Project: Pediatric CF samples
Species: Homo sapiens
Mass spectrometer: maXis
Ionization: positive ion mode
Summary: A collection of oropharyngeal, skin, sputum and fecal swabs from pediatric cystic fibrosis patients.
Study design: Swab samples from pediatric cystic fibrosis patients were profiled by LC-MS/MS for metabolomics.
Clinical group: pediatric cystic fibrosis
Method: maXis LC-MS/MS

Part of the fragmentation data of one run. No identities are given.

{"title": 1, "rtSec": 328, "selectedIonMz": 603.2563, "MZ": [225.097, 225.125, 227.125, 241.115, 245.137, 261.106, 263.122, 295.138, 321.087, 336.031, 336.083, 337.102, 353.105, 365.136, 365.176, 366.137, 366.190, 601.315], "y": [4, 5, 8, 5, 4, 34, 4, 4, 4, 5, 4, 10, 4, 100, 6, 13, 5, 5]}

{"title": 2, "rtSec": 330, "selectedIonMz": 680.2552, "MZ": [337.103, 338.109, 353.098, 354.102, 365.135, 366.139], "y": [41, 4, 100, 13, 78, 16]}

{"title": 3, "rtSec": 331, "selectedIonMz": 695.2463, "MZ": [124.094, 337.102, 353.100, 354.102, 354.140, 355.104, 365.135, 365.197, 366.136, 367.148, 381.025, 507.273], "y": [2, 5, 81, 12, 3, 5, 100, 2, 18, 3, 2, 2]}

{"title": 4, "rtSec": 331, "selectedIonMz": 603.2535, "MZ": [97.062, 121.065, 147.075, 149.064, 181.105, 191.036, 196.098, 203.140, 209.150, 213.109, 261.110, 293.173, 346.169, 353.097, 365.133, 366.136, 560.828, 601.341], "y": [7, 6, 5, 6, 5, 5, 5, 5, 6, 6, 19, 5, 5, 13, 100, 24, 5, 7]}

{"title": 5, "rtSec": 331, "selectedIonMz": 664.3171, "MZ": [165.057, 227.140, 287.162, 335.214, 337.102, 338.106, 353.098, 354.104], "y": [3, 3, 2, 2, 48, 9, 100, 12]}

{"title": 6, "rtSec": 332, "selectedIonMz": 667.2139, "MZ": [227.140, 337.104, 338.107, 353.098, 354.102, 355.104, 549.229, 609.253], "y": [4, 49, 9, 100, 18, 2, 3, 7]}

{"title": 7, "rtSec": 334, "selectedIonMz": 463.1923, "MZ": [121.065, 135.091, 137.129, 149.074, 152.069, 160.062, 193.073, 195.109, 249.144, 249.901, 263.072, 297.010, 347.121, 352.961, 361.189, 461.209, 461.296, 463.193], "y": [7, 8, 7, 8, 7, 8, 6, 6, 7, 6, 6, 7, 6, 6, 9, 7, 7, 100]}

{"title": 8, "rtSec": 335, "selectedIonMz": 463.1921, "MZ": [84.090, 95.085, 102.926, 205.087, 209.083, 228.087, 232.107, 233.074, 234.077, 235.061, 245.069, 247.106, 299.066, 347.105, 348.109, 373.020, 461.281, 463.191], "y": [4, 6, 6, 4, 5, 6, 5, 8, 6, 5, 5, 4, 4, 14, 5, 4, 5, 100]}

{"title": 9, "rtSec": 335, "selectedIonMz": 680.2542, "MZ": [337.104, 338.108, 339.104, 353.099, 365.135, 366.140, 367.137], "y": [56, 12, 3, 7, 100, 29, 3]}

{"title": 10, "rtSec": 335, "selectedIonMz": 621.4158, "MZ": [164.080, 171.104, 201.038, 227.128, 277.177, 286.869, 299.206, 307.186, 337.102, 353.098, 365.132, 366.133, 388.214, 413.222, 415.230, 566.293, 619.350, 621.419], "y": [5, 6, 6, 5, 5, 5, 6, 5, 11, 7, 11, 6, 5, 5, 7, 6, 8, 100]}

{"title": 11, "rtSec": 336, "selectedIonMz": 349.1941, "MZ": [105.034, 118.981, 121.029, 122.031, 129.018, 149.059, 149.098, 150.067, 151.064, 165.054, 166.056, 202.101, 215.116, 225.081, 281.009, 286.045, 292.912, 349.197], "y": [78, 6, 66, 13, 5, 77, 6, 14, 5, 100, 11, 6, 6, 5, 7, 5, 6, 9]}

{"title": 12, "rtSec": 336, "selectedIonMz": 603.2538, "MZ": [90.060, 125.066, 175.107, 178.999, 227.145, 232.178, 245.136, 261.111, 263.092, 272.118, 337.104, 353.100, 365.135, 366.139, 367.124, 395.190, 601.316, 601.362], "y": [5, 6, 6, 5, 6, 5, 5, 19, 5, 5, 18, 10, 100, 30, 6, 5, 10, 6]}

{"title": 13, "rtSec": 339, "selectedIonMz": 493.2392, "MZ": [123.078, 149.100, 151.012, 169.025, 183.066, 240.095, 247.113, 249.154, 287.120, 289.150, 301.098, 302.979, 306.135, 307.149, 350.141, 373.212, 393.069, 493.235], "y": [8, 9, 9, 8, 8, 8, 11, 8, 10, 9, 9, 9, 8, 11, 9, 11, 10, 100]}

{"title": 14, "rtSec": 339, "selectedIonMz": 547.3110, "MZ": [125.095, 135.083, 151.073, 157.088, 189.115, 213.112, 227.128, 233.073, 234.077, 245.136, 335.221, 337.104, 338.108, 339.107, 369.224, 374.233, 387.239, 545.340], "y": [3, 3, 3, 5, 3, 5, 7, 10, 4, 5, 3, 100, 12, 5, 5, 3, 3, 9]}

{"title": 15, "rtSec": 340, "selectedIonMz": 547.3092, "MZ": [107.082, 121.026, 137.096, 149.134, 171.102, 183.032, 195.139, 220.095, 227.127, 233.077, 261.110, 303.193, 303.228, 333.204, 337.101, 337.279, 338.105, 355.203], "y": [4, 3, 5, 3, 3, 3, 3, 3, 6, 24, 4, 3, 4, 4, 100, 3, 27, 3]}

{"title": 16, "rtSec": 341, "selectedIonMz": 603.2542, "MZ": [168.092, 211.142, 229.154, 233.151, 261.110, 262.128, 271.134, 287.126, 291.122, 319.166, 337.106, 344.709, 354.098, 365.135, 366.137, 367.137, 393.219, 465.148], "y": [5, 6, 4, 4, 23, 5, 4, 5, 5, 4, 16, 4, 6, 100, 21, 9, 6, 6]}

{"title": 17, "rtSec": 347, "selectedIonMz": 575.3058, "MZ": [125.096, 157.080, 175.092, 189.109, 199.095, 213.112, 227.126, 231.125, 261.109, 262.112, 335.221, 337.104, 338.107, 339.111, 365.134, 369.190, 387.201, 397.219], "y": [13, 4, 6, 10, 6, 16, 31, 4, 48, 13, 4, 100, 26, 4, 49, 6, 7, 4]}

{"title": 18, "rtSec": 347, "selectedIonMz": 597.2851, "MZ": [199.096, 209.112, 227.128, 229.093, 283.153, 285.114, 303.122, 327.177, 337.102, 338.107, 371.156, 371.202, 409.178, 429.184, 437.213, 479.224, 595.347, 597.290], "y": [9, 12, 14, 7, 9, 11, 7, 9, 30, 7, 11, 8, 37, 8, 10, 8, 11, 100]}

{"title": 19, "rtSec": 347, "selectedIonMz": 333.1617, "MZ": [77.040, 79.070, 105.033, 106.036, 121.037, 123.079, 135.082, 149.059, 150.063, 331.215], "y": [3, 2, 88, 11, 2, 2, 3, 100, 11, 4]}

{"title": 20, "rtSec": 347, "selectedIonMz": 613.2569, "MZ": [105.039, 183.104, 189.044, 191.144, 227.122, 239.143, 289.104, 315.080, 338.107, 365.135, 366.137, 417.217, 440.160, 443.152, 453.165, 489.341, 611.301, 613.261], "y": [6, 5, 7, 5, 6, 6, 5, 7, 7, 100, 12, 5, 6, 12, 6, 5, 6, 18]}

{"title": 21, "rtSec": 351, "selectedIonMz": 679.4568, "MZ": [335.088, 337.104, 338.107, 365.134, 366.137, 367.136, 679.456], "y": [5, 48, 8, 100, 26, 4, 48]}

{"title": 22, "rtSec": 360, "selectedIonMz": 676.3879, "MZ": [125.104, 163.077, 227.122, 262.228, 265.137, 333.201, 335.220, 337.103, 338.106, 363.169, 365.135, 365.206, 366.139, 380.118, 415.229, 453.254, 640.262, 673.388], "y": [3, 10, 3, 3, 3, 2, 4, 79, 8, 3, 100, 3, 14, 2, 3, 2, 2, 2]}

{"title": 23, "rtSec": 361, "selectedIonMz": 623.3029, "MZ": [125.093, 177.112, 209.075, 227.125, 265.147, 307.094, 307.218, 337.099, 416.252, 435.190, 436.200, 437.190, 437.230, 441.350, 453.181, 620.310, 621.298, 623.302], "y": [16, 8, 31, 16, 10, 12, 26, 34, 10, 23, 9, 7, 9, 8, 7, 9, 9, 100]}

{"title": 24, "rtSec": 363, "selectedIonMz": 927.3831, "MZ": [105.072, 365.223, 369.089, 373.213, 425.240, 450.188, 519.284, 598.315, 613.295, 617.997, 807.356, 867.369, 868.368, 869.357, 923.011, 924.021, 925.055, 927.386], "y": [3, 2, 2, 2, 4, 2, 2, 3, 5, 2, 7, 12, 7, 3, 14, 8, 3, 100]}

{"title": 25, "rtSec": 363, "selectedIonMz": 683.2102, "MZ": [149.057, 217.046, 218.049, 335.219, 337.104, 337.206, 338.106, 339.112, 351.083, 365.136, 366.135, 367.141, 369.092, 370.099, 681.343], "y": [7, 26, 2, 5, 100, 2, 20, 4, 2, 20, 20, 5, 13, 3, 2]}

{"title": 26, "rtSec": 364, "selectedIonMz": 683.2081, "MZ": [149.063, 195.098, 217.046, 218.047, 335.213, 337.102, 338.105, 339.110, 353.092, 365.097, 365.135, 366.101, 366.137, 367.144, 369.095, 437.193, 680.453, 681.344], "y": [3, 3, 22, 4, 5, 100, 35, 4, 3, 8, 36, 4, 22, 6, 12, 7, 3, 4]}

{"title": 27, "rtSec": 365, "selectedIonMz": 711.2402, "MZ": [107.086, 217.046, 300.291, 337.090, 339.124, 361.135, 365.133, 366.138, 367.142, 369.090, 389.463, 395.148, 437.192, 476.183, 523.159, 549.230, 602.989, 613.291], "y": [7, 22, 7, 8, 7, 7, 100, 38, 11, 10, 18, 9, 13, 8, 7, 8, 7, 11]}

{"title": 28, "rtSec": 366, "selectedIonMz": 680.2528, "MZ": [217.049, 337.104, 338.107, 339.105, 341.193, 365.135, 366.138, 367.143, 437.193], "y": [3, 72, 13, 3, 3, 100, 19, 4, 6]}

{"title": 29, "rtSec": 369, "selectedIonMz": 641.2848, "MZ": [171.104, 213.112, 227.060, 227.127, 228.129, 263.080, 325.200, 331.195, 337.110, 397.152, 415.165, 453.178, 454.189, 471.186, 581.258, 623.268, 639.352, 641.283], "y": [6, 6, 10, 70, 12, 24, 7, 6, 7, 7, 22, 95, 24, 36, 11, 5, 7, 100]}

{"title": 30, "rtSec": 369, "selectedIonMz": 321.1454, "MZ": [97.104, 106.041, 171.033, 191.053, 207.130, 209.046, 211.063, 227.057, 228.062, 229.140, 245.070, 246.073, 263.078, 264.082, 283.279, 301.091, 301.171, 319.195], "y": [20, 9, 9, 13, 12, 14, 9, 51, 12, 9, 100, 19, 76, 12, 12, 11, 13, 8]}
